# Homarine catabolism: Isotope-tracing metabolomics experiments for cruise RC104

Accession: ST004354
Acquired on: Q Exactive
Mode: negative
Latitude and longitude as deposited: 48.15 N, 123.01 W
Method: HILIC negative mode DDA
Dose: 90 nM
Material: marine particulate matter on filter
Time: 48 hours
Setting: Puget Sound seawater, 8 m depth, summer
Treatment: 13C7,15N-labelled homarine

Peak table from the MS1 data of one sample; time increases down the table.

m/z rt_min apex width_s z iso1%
61.0170 13.40 5.8e4 9 - -
212.8743 13.40 5.2e4 12 - -
211.2787 13.40 4.9e4 10 - -
190.9177 13.40 4.0e4 30 - -
137.0264 13.40 3.7e4 17 - -
135.0197 13.40 2.2e4 12 - -
267.9021 13.40 1.7e4 9 - -
118.0033 13.40 1.4e4 58 - -
112.0390 13.40 1.2e4 50 - -
212.2361 13.42 3.8e4 11 - -
211.9115 13.42 3.6e4 11 - -
254.9124 13.44 1.4e4 5 - -
193.9722 13.44 1.3e4 30 - -
121.0282 13.46 7.9e4 13 - -
212.1322 13.46 3.1e4 15 - -
166.0216 13.46 3.0e4 24 - -
161.0454 13.46 1.6e4 42 - -
98.0346 13.46 1.4e4 38 - -
314.8807 13.46 1.4e4 50 - -
174.9401 13.48 3.4e4 97 - -
152.9849 13.48 1.7e4 6 - -
356.8935 13.48 1.6e4 19 - -
245.9133 13.48 1.5e4 26 - -
141.0002 13.50 6.7e4 12 - -
78.9577 13.50 2.2e4 19 - -
92.9742 13.50 1.9e4 30 - -
117.0907 13.50 1.7e4 15 - -
80.0104 13.52 2.8e4 89 - -
61.0255 13.52 1.9e4 38 - -
274.9215 13.52 1.5e4 53 - -
157.0107 13.52 1.2e4 25 - -
274.9088 13.55 2.1e4 9 - -
181.0132 13.55 1.9e4 30 - -
212.0242 13.55 1.6e4 13 - -
212.0174 13.57 3.4e4 33 - -
152.9851 13.57 1.9e4 9 - -
165.0770 13.57 1.5e4 9 - -
265.9097 13.57 1.3e4 9 - -
121.0282 13.59 4.3e4 7 - -
230.9666 13.59 1.9e4 75 - -
124.0154 13.59 1.3e4 24 - -
61.0167 13.60 8.4e4 6 - -
503.1614 13.60 2.2e4 11 - -
160.9532 13.60 1.6e4 118 - -
235.1207 13.62 2.0e4 175 - -
264.9426 13.62 1.7e4 49 - -
150.9369 13.62 1.3e4 45 - -
262.9009 13.65 1.8e4 10 - -
145.0508 13.67 1.0e5 18 - -
172.9758 13.67 7.6e4 105 - -
142.9797 13.67 2.0e4 9 - -
160.0505 13.67 1.9e4 23 - -
179.0550 13.67 1.8e4 16 - -
289.0326 13.67 1.7e4 29 - -
212.1239 13.67 1.4e4 22 - -
295.8870 13.67 1.2e4 14 - -
135.0286 13.69 8.0e4 27 - -
61.0031 13.69 1.4e4 58 - -
157.0096 13.69 1.4e4 14 - -
221.1538 13.69 1.2e4 9 - -
283.8795 13.69 1.2e4 19 - -
61.1149 13.73 9.8e4 24 - -
211.2788 13.73 5.6e4 23 - -
557.2092 13.73 1.5e4 18 - -
206.1621 13.73 1.4e4 14 - -
273.9249 13.73 1.3e4 33 - -
61.0168 13.78 7.5e4 11 - -
293.1756 13.78 2.0e4 33 - -
127.0499 13.78 1.4e4 34 - -
147.0664 13.79 3.7e4 34 - -
164.9383 13.79 2.9e4 80 - -
256.9462 13.81 3.3e4 48 - -
199.9562 13.81 1.6e4 20 - -
133.9434 13.81 1.6e4 47 - -
156.9420 13.83 8.5e4 118 - -
274.9088 13.83 1.2e4 15 - -
131.0350 13.85 8.1e4 5 - -
148.0504 13.85 7.6e4 9 - -
107.0237 13.85 5.8e4 12 - -
110.0346 13.85 4.7e4 19 - -
171.0665 13.85 4.0e4 24 - -
214.9330 13.85 3.3e4 53 - -
90.0084 13.85 3.3e4 5 - -
149.0457 13.85 2.7e4 14 - -
111.0186 13.85 2.7e4 22 - -
119.0237 13.85 2.4e4 24 - -
172.0618 13.85 2.4e4 8 - -
146.0348 13.85 1.9e4 42 - -
202.0726 13.85 1.8e4 32 - -
241.0112 13.85 1.8e4 15 - -
216.0883 13.85 1.6e4 6 - -
112.0388 13.85 1.6e4 11 - -
157.0105 13.85 1.5e4 14 - -
135.0551 13.85 1.4e4 16 - -
190.0725 13.85 1.3e4 29 - -
316.9010 13.85 1.2e4 28 - -
111.0550 13.88 4.0e4 23 - -
222.9141 13.88 2.2e4 31 - -
140.0453 13.88 1.8e4 18 - -
298.9031 13.88 1.8e4 14 - -
122.9663 13.88 1.6e4 39 - -
71.0125 13.88 1.3e4 15 - -
84.0190 13.88 1.2e4 27 - -
211.9120 13.90 4.3e4 9 - -
356.8936 13.90 1.5e4 22 - -
192.9716 13.95 4.5e4 107 - -
212.1305 13.97 3.5e4 28 - -
198.9553 13.99 3.2e4 105 - -
142.9619 13.99 2.4e4 36 - -
258.9437 13.99 1.8e4 39 - -
206.1622 13.99 1.5e4 9 - -
212.1242 13.99 1.5e4 10 - -
227.0572 13.99 1.3e4 28 - -
136.8619 13.99 1.3e4 25 - -
191.9747 14.01 3.8e4 102 - -
280.9051 14.01 2.4e4 18 - -
322.9179 14.01 1.7e4 32 - -
222.9292 14.03 4.3e4 66 - -
188.9534 14.03 4.2e4 84 - -
131.0350 14.03 4.1e4 6 - -
212.0179 14.03 3.5e4 21 - -
208.9491 14.03 3.2e4 95 - -
138.0661 14.03 2.8e4 24 - -
92.9660 14.03 1.7e4 65 - -
263.9114 14.03 1.5e4 32 - -
94.9916 14.05 3.2e4 56 - -
173.9766 14.05 2.3e4 61 - -
123.0187 14.05 1.7e4 31 - -
338.8956 14.05 1.4e4 12 - -
259.0220 14.07 7.5e4 23 - -
156.9384 14.07 1.5e4 66 - -
158.9553 14.07 1.5e4 34 - -
184.0065 14.07 1.4e4 24 - -
61.0166 14.10 8.7e4 9 - -
150.9583 14.10 4.4e4 25 - -
314.8807 14.10 1.8e4 38 - -
141.9652 14.10 1.7e4 13 - -
203.9281 14.10 1.5e4 18 - -
274.9087 14.10 1.2e4 12 - -
238.9480 14.12 2.8e4 65 - -
61.9979 14.12 2.6e4 26 - -
199.9562 14.12 1.7e4 11 - -
180.9571 14.14 4.1e4 80 - -
272.9238 14.14 3.9e4 78 - -
253.9021 14.14 1.8e4 32 - -
157.0104 14.14 1.3e4 13 - -
199.1694 14.14 1.2e4 79 - -
174.9734 14.16 2.6e4 84 - -
212.0255 14.16 1.8e4 52 - -
207.9524 14.18 3.3e4 32 - -
146.0235 14.20 2.2e4 11 - -
257.9469 14.20 1.4e4 101 - -
212.2363 14.22 2.8e4 43 - -
211.2783 14.24 3.9e4 9 - -
108.0190 14.24 3.3e4 5 - -
175.0615 14.24 3.0e4 19 - -
66.0084 14.24 2.4e4 14 - -
134.0711 14.24 2.3e4 6 - -
133.0507 14.26 4.1e4 20 - -
223.0452 14.26 1.3e4 7 - -
210.9071 14.28 5.2e4 6 - -
176.9315 14.28 4.5e4 8 - -
158.0071 14.32 7.9e4 174 - -
216.9804 14.32 4.6e4 5 - -
283.6357 14.34 4.3e4 162 - -
163.0614 14.36 9.2e4 10 - -
115.0751 14.36 7.7e4 181 - -
211.2790 14.39 6.7e4 6 - -
178.9118 14.42 9.9e4 10 - -
123.6788 14.42 9.7e4 7 - -
191.0189 14.76 9.8e4 11 - -
76.9688 14.76 8.3e4 18 - -
131.0351 14.76 7.6e4 13 - -
88.0027 14.76 6.1e4 8 - -
148.0505 14.77 9.6e4 13 - -
63.9994 14.77 6.3e4 18 - -
80.9638 14.86 1.0e5 12 - -
212.8741 14.86 6.0e4 21 - -
211.2790 14.86 5.7e4 20 - -
154.9124 14.86 5.0e4 12 - -
148.1120 14.88 6.9e4 10 - -
88.0390 14.89 7.7e4 198 - -
218.8937 14.91 7.7e4 6 - -
91.0207 14.91 5.9e4 116 - -
134.9148 14.91 3.6e4 12 - -
73.0282 14.91 3.3e4 13 - -
133.0314 14.91 3.1e4 19 - -
68.0128 14.92 9.9e4 13 - -
171.0667 14.92 5.1e4 5 - -
97.0392 14.92 5.1e4 9 - -
134.9600 14.94 2.9e4 11 - -
88.0027 14.96 3.1e4 22 - -
237.1239 14.96 2.9e4 13 - -
218.8937 14.97 5.6e4 4 - -
212.0171 14.97 3.8e4 18 - -
92.9585 14.97 2.4e4 10 - -
352.8108 14.99 2.6e4 8 - -
94.9915 14.99 2.6e4 7 - -
211.9117 15.00 4.4e4 11 - -
434.8130 15.00 3.1e4 7 - -
